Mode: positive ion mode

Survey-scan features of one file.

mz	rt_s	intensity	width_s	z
744.570	439	3.3e3	2	-
625.523	439	2.5e3	5	-
162.102	439	2.5e3	4	-
354.282	440	4.4e3	8	-
383.204	440	3.6e3	12	-
423.257	440	3.1e3	3	1
391.779	440	2.8e3	20	-
622.443	440	2.5e3	29	-
534.392	440	2.5e3	11	-
439.237	440	1.5e4	3	1
355.283	440	1.2e4	3	1
245.224	440	1.1e4	3	-
197.621	440	4.7e3	3	-
319.195	440	4.2e3	3	-
445.331	440	3.3e3	4	-
218.151	440	3.3e3	26	-
456.227	440	3.1e3	3	-
339.288	440	2.5e3	17	-
279.229	440	5.8e3	3	-
206.105	440	2.8e3	3	-
427.284	441	8.7e3	2	-
709.492	441	4.5e3	21	-
311.255	441	3.3e3	7	-
666.473	441	2.6e3	2	-
706.582	442	2.5e3	8	-
365.139	442	2.3e3	2	-
362.245	442	4.0e3	2	-
354.288	443	4.3e3	2	-
606.553	443	3.1e3	52	-
716.519	443	2.7e3	8	-
162.104	443	2.4e3	2	-
182.962	443	4.6e3	92	-
478.327	444	9.2e3	60	1
142.982	444	7.8e3	2	-
174.955	444	2.3e3	52	-
284.910	444	3.1e3	11	-
461.284	444	2.9e3	3	1
384.303	444	2.9e3	6	-
400.771	444	3.6e3	9	-
735.415	444	3.3e3	2	-
165.112	444	2.6e3	10	-
516.384	445	4.6e3	15	1
236.070	445	3.1e3	5	-
220.023	445	2.6e3	4	-
421.230	445	2.4e3	7	-
730.524	445	3.4e3	6	1
492.344	445	1.7e4	4	-
142.979	445	7.2e3	5	-
400.274	445	5.8e3	3	-
305.156	445	2.5e3	31	-
514.327	446	2.7e3	4	-
339.289	446	2.4e3	7	-
362.237	446	3.9e3	8	-
606.553	446	3.7e3	41	-
201.975	446	3.5e3	91	-
445.331	446	3.3e3	5	-
384.309	446	3.2e3	5	-
164.116	446	2.3e3	24	-
578.517	447	4.1e3	23	-
398.764	447	2.5e3	3	-
909.533	447	3.4e3	3	-
230.138	447	2.4e3	3	-
373.210	448	1.8e4	3	1
311.236	448	1.7e4	2	1
435.179	448	4.9e3	3	1
293.226	448	3.6e3	3	-
804.546	448	2.5e3	8	1
506.492	448	2.4e3	13	1
351.217	448	7.6e3	3	-
280.095	448	3.8e3	9	-
352.219	448	3.0e3	3	-
578.515	448	4.7e3	3	1
305.247	449	9.3e3	3	1
264.271	449	2.4e3	2	-
359.240	449	3.9e3	17	-
218.151	449	2.8e3	5	-
504.344	450	4.8e3	24	-
284.910	450	3.4e3	4	-
217.104	450	8.1e3	33	-
236.073	450	3.2e3	9	-
264.268	450	2.8e3	11	-
622.440	450	2.5e3	11	-
807.581	450	2.7e3	16	-
321.211	450	1.4e4	2	-
256.264	450	1.0e4	3	-
280.099	450	7.9e3	3	-
151.033	450	7.0e3	2	-
241.882	450	6.4e3	1	-
507.502	450	2.4e3	2	-
150.102	451	3.4e3	52	-
247.167	451	2.8e3	3	-
472.363	452	6.3e3	32	1
284.910	452	3.7e3	3	-
220.026	452	2.5e3	3	-
243.883	452	2.4e3	9	-
794.584	452	2.6e3	1	-
384.309	452	3.2e3	4	-
627.533	453	1.1e4	84	1
378.297	453	7.7e3	6	1
237.222	453	7.6e3	4	-
